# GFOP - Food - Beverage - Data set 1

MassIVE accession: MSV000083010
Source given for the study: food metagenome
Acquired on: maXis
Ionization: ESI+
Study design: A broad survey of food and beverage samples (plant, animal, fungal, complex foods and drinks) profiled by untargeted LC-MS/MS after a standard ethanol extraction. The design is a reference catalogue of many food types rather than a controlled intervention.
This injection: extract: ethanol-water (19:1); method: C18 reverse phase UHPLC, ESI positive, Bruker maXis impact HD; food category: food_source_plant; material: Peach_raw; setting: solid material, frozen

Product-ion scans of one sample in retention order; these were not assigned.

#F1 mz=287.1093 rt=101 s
207.066:7 207.043:2 189.054:6 179.069:3 177.055:3 165.053:5 163.035:4 161.059:15 159.043:3 151.074:3 151.037:3 147.044:33 143.048:5 139.038:100 137.023:3 135.038:3 133.065:3 127.037:2 123.043:81 119.048:10 115.053:4 111.044:5

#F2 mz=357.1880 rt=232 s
357.188:100 355.167:4 187.081:6 161.095:10 151.074:4 133.098:3

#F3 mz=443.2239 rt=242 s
443.224:100 441.174:45 424.167:2 423.162:14 399.187:2 398.190:8 397.183:49 379.176:6 356.176:3 355.173:17 289.047:2 281.169:2 271.042:2 263.151:2 245.065:2 227.053:3 193.119:4 185.045:2 145.098:2 133.101:2

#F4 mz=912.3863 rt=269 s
912.390:100 896.367:8 895.365:18 894.383:7 879.339:7 878.337:12 798.341:10 701.289:12 358.159:7 357.155:33 340.129:10 339.142:6 322.117:7 313.163:7 307.127:9 281.093:8 276.096:8 261.119:11 260.102:25 212.103:9 184.108:22 146.059:25

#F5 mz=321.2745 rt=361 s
321.277:12 210.152:13 209.150:100 139.073:4

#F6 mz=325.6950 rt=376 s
263.130:5 242.157:8 234.156:6 233.155:100 232.148:13 224.150:74 218.151:5 200.131:5 198.119:6 192.119:5 189.162:8 177.044:11 159.116:5 159.032:15 156.078:5 147.113:6 147.072:4 131.004:4 121.102:13 119.083:5 95.084:6

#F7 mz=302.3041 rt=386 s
302.306:100 285.296:6 284.296:19 106.085:3 88.076:6

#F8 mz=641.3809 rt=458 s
641.382:100 639.408:76

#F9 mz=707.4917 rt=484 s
707.495:100 707.380:3 707.348:2

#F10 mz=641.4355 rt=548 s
641.434:100 638.293:7 517.385:5 447.294:5

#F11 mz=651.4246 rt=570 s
649.426:7 527.428:6 526.419:27 525.415:100 313.273:11 269.175:10 262.252:7 239.238:5 232.170:6 231.161:15 167.145:12 159.115:7 149.129:11

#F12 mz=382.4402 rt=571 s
382.441:100

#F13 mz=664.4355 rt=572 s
664.439:100 622.035:6 541.390:15 535.397:14 519.413:6 277.180:6 148.987:5

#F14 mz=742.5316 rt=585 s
620.464:5 619.471:8 603.529:12 602.522:50 601.519:100 599.507:4 598.483:4 501.434:8 339.292:4 338.271:7 337.271:18 308.292:5 307.281:10 306.280:42 303.088:5 265.250:4 263.237:3 184.072:5 153.051:3 137.130:3 121.100:4 95.085:3

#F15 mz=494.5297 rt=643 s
494.532:100 492.553:4 336.807:4 242.251:4 187.034:5

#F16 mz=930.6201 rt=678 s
930.620:100 928.641:6 881.569:4 875.707:3 823.542:4 766.501:3 765.503:5 649.410:7 599.506:7 591.376:3 533.338:5 475.289:5 359.203:3 337.164:3 261.168:4 229.142:6

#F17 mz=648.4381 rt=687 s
648.439:100 632.082:4 563.382:5 475.296:5

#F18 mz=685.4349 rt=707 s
685.437:100 553.343:1

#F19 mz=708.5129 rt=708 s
708.518:4 705.793:1 665.460:8 664.457:46 663.454:97 663.310:1 610.399:2 609.394:8 608.397:44 607.391:99 607.259:2 553.338:7 552.332:35 551.328:100 551.214:1 497.275:4 496.270:22 495.265:66 440.207:3 439.201:11 383.140:1 363.171:1

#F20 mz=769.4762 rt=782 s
769.476:100 490.240:4 489.236:14 468.253:3 467.255:7 365.098:3 326.214:4 325.210:14 195.005:3 170.977:4
